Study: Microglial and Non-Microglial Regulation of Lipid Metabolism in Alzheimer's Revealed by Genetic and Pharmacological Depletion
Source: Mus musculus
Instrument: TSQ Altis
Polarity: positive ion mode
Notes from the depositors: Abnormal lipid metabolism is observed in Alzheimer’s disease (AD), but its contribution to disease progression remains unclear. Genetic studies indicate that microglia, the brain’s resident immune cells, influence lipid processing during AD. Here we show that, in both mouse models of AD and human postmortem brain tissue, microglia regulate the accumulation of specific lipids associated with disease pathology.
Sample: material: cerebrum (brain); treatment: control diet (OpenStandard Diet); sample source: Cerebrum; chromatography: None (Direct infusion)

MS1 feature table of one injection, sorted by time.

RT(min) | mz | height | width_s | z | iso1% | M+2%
0.10 | 885.0 | 1.6e5 | 7 | - | - | -
0.10 | 876.4 | 1.6e5 | 5 | - | - | -
0.10 | 540.1 | 1.2e5 | 10 | - | - | -
0.13 | 907.8 | 1.7e5 | 12 | - | - | -
0.15 | 536.9 | 1.5e5 | 6 | - | - | -
0.17 | 923.0 | 1.7e5 | 6 | - | - | -
0.22 | 987.4 | 1.7e5 | 6 | - | - | -
0.23 | 926.4 | 1.6e5 | 7 | - | - | -
0.23 | 952.1 | 1.4e5 | 17 | - | - | -
0.27 | 964.4 | 1.7e5 | 23 | 1 | 97 | -
0.27 | 874.2 | 1.7e5 | 23 | - | - | -
0.27 | 513.9 | 1.4e5 | 9 | - | - | -
0.28 | 677.8 | 1.8e5 | 8 | - | - | -
0.30 | 904.1 | 1.2e5 | 5 | - | - | -
0.32 | 954.4 | 1.7e5 | 7 | - | - | -
0.32 | 957.3 | 1.6e5 | 7 | - | - | -
0.32 | 968.1 | 1.5e5 | 12 | - | - | -
0.33 | 526.6 | 9.0e4 | 6 | - | - | -
0.35 | 875.8 | 1.5e5 | 9 | - | - | -
0.37 | 951.3 | 1.7e5 | 17 | - | - | -
0.38 | 539.9 | 1.1e5 | 12 | - | - | -
0.40 | 714.9 | 1.6e5 | 8 | - | - | -
0.42 | 541.7 | 1.5e5 | 6 | - | - | -
0.43 | 960.1 | 1.7e5 | 12 | - | - | -
0.45 | 883.2 | 1.8e5 | 10 | - | - | -
0.45 | 981.4 | 1.7e5 | 24 | - | - | -
0.45 | 993.2 | 1.7e5 | 12 | - | - | -
0.45 | 608.6 | 1.5e5 | 12 | - | - | -
0.48 | 551.8 | 1.4e5 | 8 | - | - | -
0.53 | 991.9 | 1.6e5 | 21 | - | - | -
0.53 | 912.2 | 1.4e5 | 10 | - | - | -
0.55 | 975.0 | 1.6e5 | 16 | - | - | -
0.55 | 666.1 | 1.5e5 | 11 | - | - | -
0.57 | 666.9 | 1.6e5 | 18 | - | - | -
0.57 | 957.9 | 1.6e5 | 5 | - | - | -
0.57 | 973.2 | 1.6e5 | 10 | - | - | -
0.58 | 872.2 | 1.5e5 | 6 | - | - | -
0.58 | 994.6 | 1.5e5 | 15 | - | - | -
0.58 | 538.0 | 1.4e5 | 14 | - | - | -
0.60 | 882.1 | 1.1e5 | 7 | - | - | -
0.62 | 591.5 | 1.8e5 | 27 | - | - | -
0.62 | 954.5 | 1.7e5 | 24 | - | - | -
0.62 | 962.2 | 1.4e5 | 5 | - | - | -
0.63 | 636.1 | 1.4e5 | 7 | - | - | -
0.63 | 542.3 | 1.1e5 | 9 | - | - | -
0.65 | 909.2 | 1.8e5 | 39 | - | - | -
0.65 | 665.3 | 1.7e5 | 12 | - | - | -
0.65 | 974.6 | 1.7e5 | 266 | - | - | -
0.65 | 951.5 | 1.5e5 | 22 | - | - | -
0.65 | 643.1 | 1.3e5 | 11 | - | - | -
0.67 | 552.7 | 1.7e5 | 13 | - | - | -
0.68 | 892.2 | 1.4e5 | 8 | - | - | -
0.70 | 530.8 | 1.7e5 | 8 | - | - | -
0.70 | 672.2 | 1.5e5 | 11 | - | - | -
0.72 | 948.0 | 1.5e5 | 11 | - | - | -
0.73 | 540.3 | 1.5e5 | 11 | - | - | -
0.73 | 987.5 | 1.4e5 | 12 | - | - | -
0.73 | 994.2 | 1.3e5 | 7 | - | - | -
0.75 | 882.2 | 1.1e5 | 6 | - | - | -
0.77 | 589.0 | 1.7e5 | 8 | - | - | -
0.77 | 609.6 | 1.5e5 | 6 | - | - | -
0.78 | 560.9 | 1.7e5 | 6 | - | - | -
0.82 | 895.1 | 1.7e5 | 18 | - | - | -
0.82 | 964.4 | 1.7e5 | 11 | 1 | 94 | -
0.83 | 868.4 | 1.7e5 | 18 | - | - | -
0.83 | 665.3 | 1.7e5 | 11 | - | - | -
0.83 | 685.3 | 1.5e5 | 12 | - | - | -
0.85 | 923.2 | 1.8e5 | 255 | - | - | -
0.85 | 582.0 | 1.7e5 | 14 | - | - | -
0.85 | 565.1 | 1.7e5 | 16 | - | - | -
0.85 | 626.2 | 1.4e5 | 252 | - | - | -
0.85 | 608.5 | 1.3e5 | 276 | - | - | -
0.87 | 990.3 | 1.7e5 | 12 | - | - | -
0.87 | 531.7 | 1.5e5 | 14 | - | - | -
0.87 | 947.2 | 1.5e5 | 24 | - | - | -
0.87 | 941.3 | 1.4e5 | 16 | - | - | -
0.87 | 867.0 | 1.3e5 | 7 | - | - | -
0.87 | 959.6 | 1.2e5 | 8 | - | - | -
0.89 | 586.3 | 1.8e5 | 17 | - | - | -
0.89 | 951.1 | 1.6e5 | 250 | - | - | -
0.90 | 959.0 | 1.7e5 | 268 | - | - | -
0.92 | 995.1 | 1.7e5 | 266 | - | - | -
0.92 | 934.1 | 1.6e5 | 255 | - | - | -
0.94 | 648.9 | 1.7e5 | 8 | - | - | -
0.94 | 672.0 | 1.7e5 | 10 | - | - | -
0.94 | 541.4 | 1.1e5 | 9 | - | - | -
0.95 | 920.4 | 1.7e5 | 257 | - | - | -
0.95 | 606.1 | 1.6e5 | 252 | - | - | -
0.99 | 994.6 | 1.7e5 | 255 | - | - | -
0.99 | 992.9 | 1.4e5 | 270 | - | - | -
0.99 | 851.3 | 1.3e5 | 246 | - | - | -
1.00 | 608.0 | 1.5e5 | 247 | - | - | -
1.00 | 664.7 | 1.3e5 | 250 | - | - | -
5.02 | 958.2 | 1.7e5 | 252 | - | - | -
5.02 | 994.1 | 1.7e5 | 259 | - | - | -
5.05 | 957.2 | 1.7e5 | 258 | - | - | -
5.05 | 948.3 | 1.5e5 | 245 | - | - | -
5.06 | 903.4 | 1.7e5 | 246 | - | - | -
5.06 | 668.2 | 1.5e5 | 6 | - | - | -
5.08 | 992.2 | 1.7e5 | 252 | - | - | -
5.08 | 876.3 | 1.7e5 | 253 | - | - | -
5.08 | 644.2 | 1.7e5 | 248 | - | - | -
5.08 | 655.1 | 1.2e5 | 249 | - | - | -
5.09 | 607.0 | 1.5e5 | 248 | - | - | -
5.09 | 627.0 | 1.2e5 | 246 | - | - | -
5.13 | 969.4 | 1.8e5 | 257 | - | - | -
5.14 | 952.2 | 1.5e5 | 253 | - | - | -
5.16 | 907.0 | 1.7e5 | 12 | - | - | -
5.16 | 974.8 | 1.5e5 | 8 | - | - | -
5.17 | 966.6 | 1.7e5 | 276 | - | - | -
5.17 | 714.1 | 1.6e5 | 253 | - | - | -
5.17 | 607.7 | 1.6e5 | 17 | - | - | -
5.17 | 619.8 | 1.3e5 | 9 | - | - | -
5.18 | 984.6 | 1.7e5 | 8 | - | - | -
5.18 | 666.5 | 1.5e5 | 25 | - | - | -
5.18 | 608.2 | 1.0e5 | 6 | - | - | -
5.20 | 931.2 | 1.7e5 | 13 | - | - | -
5.21 | 845.1 | 1.6e5 | 10 | - | - | -
5.24 | 878.4 | 1.7e5 | 6 | - | - | -
5.24 | 868.1 | 1.6e5 | 4 | - | - | -
5.24 | 621.8 | 1.5e5 | 6 | - | - | -
5.24 | 654.9 | 1.2e5 | 5 | - | - | -
5.25 | 612.8 | 1.7e5 | 10 | - | - | -
5.26 | 908.0 | 1.5e5 | 5 | - | - | -
5.28 | 979.1 | 1.6e5 | 8 | - | - | -
5.28 | 879.0 | 1.3e5 | 6 | - | - | -
5.29 | 606.9 | 1.2e5 | 7 | - | - | -
5.30 | 846.0 | 1.7e5 | 11 | - | - | -
5.30 | 666.1 | 1.1e5 | 6 | - | - | -
5.32 | 963.2 | 1.6e5 | 6 | - | - | -
5.32 | 689.9 | 1.4e5 | 10 | - | - | -
5.33 | 948.8 | 1.7e5 | 23 | - | - | -
5.33 | 966.1 | 1.5e5 | 8 | - | - | -
5.34 | 951.4 | 1.7e5 | 263 | - | - | -
5.37 | 864.3 | 1.7e5 | 4 | - | - | -
5.37 | 875.2 | 1.7e5 | 8 | - | - | -
5.37 | 703.1 | 1.5e5 | 6 | - | - | -
5.38 | 641.0 | 1.7e5 | 12 | - | - | -
5.38 | 967.3 | 1.6e5 | 22 | - | - | -
5.38 | 658.1 | 1.6e5 | 5 | - | - | -
5.40 | 918.2 | 1.8e5 | 19 | - | - | -
5.40 | 627.1 | 1.4e5 | 5 | - | - | -
5.41 | 979.8 | 1.7e5 | 23 | - | - | -
5.44 | 888.3 | 1.8e5 | 8 | - | - | -
5.44 | 609.9 | 1.4e5 | 8 | - | - | -
5.46 | 924.7 | 1.6e5 | 18 | - | - | -
5.46 | 963.1 | 1.5e5 | 6 | - | - | -
5.46 | 622.2 | 1.3e5 | 12 | - | - | -
5.49 | 877.2 | 1.7e5 | 11 | - | - | -
5.53 | 640.5 | 1.7e5 | 291 | - | - | -
5.53 | 956.3 | 1.5e5 | 18 | - | - | -
5.53 | 638.1 | 1.5e5 | 6 | - | - | -
5.54 | 609.0 | 1.7e5 | 3 | - | - | -
5.54 | 664.2 | 1.5e5 | 6 | - | - | -
5.54 | 642.2 | 9.2e4 | 13 | - | - | -
5.56 | 640.0 | 1.6e5 | 11 | - | - | -
5.56 | 666.1 | 1.4e5 | 13 | - | - | -
5.57 | 875.0 | 1.2e5 | 8 | - | - | -
5.61 | 883.3 | 1.6e5 | 6 | - | - | -
5.61 | 706.1 | 1.6e5 | 7 | - | - | -
5.62 | 627.8 | 1.8e5 | 5 | - | - | -
5.62 | 642.6 | 1.4e5 | 17 | - | - | -
5.64 | 945.4 | 1.7e5 | 13 | - | - | -
5.64 | 977.2 | 1.6e5 | 8 | - | - | -
5.64 | 609.8 | 1.6e5 | 9 | - | - | -
5.65 | 908.1 | 1.6e5 | 10 | - | - | -
5.66 | 620.1 | 1.7e5 | 9 | - | - | -
5.66 | 640.5 | 1.4e5 | 16 | - | - | -
5.68 | 994.1 | 1.7e5 | 7 | - | - | -
5.69 | 880.1 | 1.7e5 | 7 | - | - | -
5.69 | 609.0 | 1.6e5 | 8 | - | - | -
5.69 | 997.2 | 1.3e5 | 7 | - | - | -
5.69 | 950.9 | 1.3e5 | 5 | - | - | -
5.70 | 864.1 | 1.7e5 | 8 | - | - | -
5.72 | 608.2 | 1.2e5 | 22 | - | - | -
5.73 | 714.9 | 1.7e5 | 11 | - | - | -
5.73 | 978.4 | 1.6e5 | 8 | - | - | -
5.73 | 959.8 | 1.6e5 | 10 | - | - | -
5.73 | 979.3 | 1.6e5 | 6 | - | - | -
5.73 | 697.9 | 1.5e5 | 8 | - | - | -
5.74 | 877.0 | 1.6e5 | 7 | - | - | -
5.74 | 641.0 | 1.5e5 | 6 | - | - | -
5.77 | 666.1 | 1.3e5 | 6 | - | - | -
5.78 | 996.2 | 1.8e5 | 31 | - | - | -
5.78 | 987.4 | 1.7e5 | 32 | - | - | -
5.78 | 666.8 | 1.4e5 | 13 | - | - | -
5.80 | 639.1 | 1.8e5 | 18 | - | - | -
5.80 | 642.8 | 1.5e5 | 9 | - | - | -
5.80 | 650.2 | 1.1e5 | 7 | - | - | -
5.81 | 950.9 | 1.5e5 | 6 | - | - | -
5.81 | 705.2 | 1.5e5 | 4 | - | - | -
5.82 | 993.2 | 1.6e5 | 5 | - | - | -
5.82 | 672.0 | 1.5e5 | 6 | - | - | -
5.82 | 621.8 | 1.4e5 | 10 | - | - | -
5.85 | 642.2 | 1.6e5 | 16 | - | - | -
5.85 | 607.9 | 1.3e5 | 4 | - | - | -
5.85 | 600.9 | 1.3e5 | 6 | - | - | -
5.86 | 988.8 | 1.7e5 | 10 | - | - | -
5.88 | 626.2 | 1.3e5 | 8 | - | - | -
5.88 | 869.1 | 1.2e5 | 5 | - | - | -
5.89 | 907.2 | 1.0e5 | 9 | - | - | -
5.91 | 987.2 | 1.4e5 | 5 | - | - | -
5.92 | 910.4 | 1.7e5 | 17 | - | - | -
5.92 | 978.1 | 1.7e5 | 22 | - | - | -
5.92 | 921.2 | 1.5e5 | 10 | - | - | -
5.92 | 962.0 | 1.4e5 | 10 | - | - | -
5.93 | 983.2 | 1.7e5 | 6 | - | - | -
5.95 | 924.6 | 1.6e5 | 10 | - | - | -
5.96 | 668.6 | 1.6e5 | 21 | - | - | -
5.96 | 923.2 | 1.5e5 | 13 | - | - | -
5.99 | 665.0 | 1.3e5 | 9 | - | - | -
6.00 | 920.5 | 1.7e5 | 18 | - | - | -
6.00 | 606.8 | 1.6e5 | 4 | - | - | -
6.00 | 605.8 | 1.3e5 | 8 | - | - | -
6.01 | 942.2 | 1.7e5 | 9 | - | - | -
6.01 | 626.6 | 1.7e5 | 30 | - | - | -
6.01 | 950.3 | 1.4e5 | 6 | - | - | -
6.01 | 698.9 | 1.4e5 | 13 | - | - | -
6.03 | 620.5 | 1.6e5 | 72 | - | - | -
6.05 | 954.5 | 1.8e5 | 7 | - | - | -
6.05 | 644.0 | 1.7e5 | 10 | - | - | -
6.07 | 973.1 | 1.7e5 | 14 | - | - | -
6.07 | 655.7 | 1.4e5 | 9 | - | - | -
6.07 | 713.0 | 1.3e5 | 22 | - | - | -
6.08 | 857.1 | 1.6e5 | 4 | - | - | -
6.11 | 638.3 | 1.6e5 | 13 | - | - | -
6.12 | 919.2 | 1.3e5 | 6 | - | - | -
6.13 | 642.1 | 1.5e5 | 14 | - | - | -
6.15 | 941.3 | 1.7e5 | 7 | - | - | -
6.16 | 973.3 | 1.5e5 | 9 | - | - | -
6.16 | 903.2 | 1.5e5 | 22 | - | - | -
6.17 | 976.7 | 1.6e5 | 5 | - | - | -
6.17 | 928.4 | 1.5e5 | 4 | - | - | -
6.19 | 949.2 | 1.7e5 | 19 | - | - | -
6.20 | 934.0 | 1.6e5 | 13 | - | - | -
6.20 | 972.3 | 1.3e5 | 6 | - | - | -
6.20 | 898.2 | 1.1e5 | 6 | - | - | -
6.25 | 927.3 | 1.4e5 | 6 | - | - | -
6.25 | 948.0 | 1.3e5 | 11 | - | - | -
6.27 | 945.0 | 1.7e5 | 14 | - | - | -
6.27 | 943.2 | 1.2e5 | 4 | - | - | -
6.28 | 643.1 | 1.8e5 | 11 | - | - | -
6.29 | 611.7 | 1.5e5 | 10 | - | - | -
6.29 | 613.9 | 1.5e5 | 14 | - | - | -
6.31 | 947.2 | 1.7e5 | 9 | - | - | -
6.32 | 937.8 | 1.7e5 | 6 | - | - | -
6.32 | 994.4 | 1.4e5 | 10 | - | - | -
6.35 | 642.6 | 1.7e5 | 48 | - | - | -
6.35 | 869.0 | 1.6e5 | 16 | - | - | -
6.36 | 636.8 | 1.7e5 | 11 | - | - | -
6.37 | 610.7 | 1.3e5 | 4 | - | - | -
6.39 | 649.8 | 1.6e5 | 6 | - | - | -
6.39 | 609.9 | 1.6e5 | 22 | - | - | -
6.48 | 991.4 | 1.4e5 | 5 | - | - | -
6.49 | 950.4 | 1.5e5 | 8 | - | - | -
6.51 | 977.3 | 1.7e5 | 6 | - | - | -
6.51 | 702.0 | 1.7e5 | 9 | - | - | -
6.51 | 948.3 | 1.7e5 | 6 | - | - | -
6.51 | 986.5 | 1.6e5 | 23 | - | - | -
6.51 | 992.3 | 1.5e5 | 16 | - | - | -
6.53 | 610.7 | 1.2e5 | 5 | - | - | -
6.53 | 656.0 | 1.1e5 | 4 | - | - | -
6.55 | 976.9 | 1.7e5 | 23 | - | - | -
6.57 | 934.5 | 1.7e5 | 6 | - | - | -
6.59 | 917.3 | 1.4e5 | 3 | - | - | -
6.59 | 626.0 | 1.4e5 | 5 | - | - | -
6.60 | 607.9 | 1.3e5 | 11 | - | - | -
6.61 | 662.1 | 1.6e5 | 6 | - | - | -
6.61 | 649.0 | 1.4e5 | 6 | - | - | -
6.64 | 979.0 | 1.7e5 | 8 | - | - | -
6.67 | 690.1 | 1.7e5 | 16 | - | - | -
6.67 | 994.2 | 1.6e5 | 18 | - | - | -
6.68 | 977.2 | 1.5e5 | 8 | - | - | -
6.68 | 865.0 | 1.4e5 | 6 | - | - | -
6.71 | 975.7 | 1.6e5 | 6 | - | - | -
6.73 | 966.9 | 1.8e5 | 4 | - | - | -
6.73 | 982.5 | 1.5e5 | 7 | - | - | -
6.77 | 940.1 | 1.8e5 | 7 | - | - | -
6.77 | 636.8 | 1.6e5 | 4 | - | - | -
6.80 | 975.1 | 1.7e5 | 17 | - | - | -
6.80 | 901.3 | 1.6e5 | 6 | - | - | -
6.80 | 978.1 | 1.5e5 | 10 | - | - | -
6.81 | 958.0 | 1.7e5 | 9 | - | - | -
6.87 | 950.4 | 1.5e5 | 12 | - | - | -
6.88 | 719.9 | 1.7e5 | 6 | - | - | -
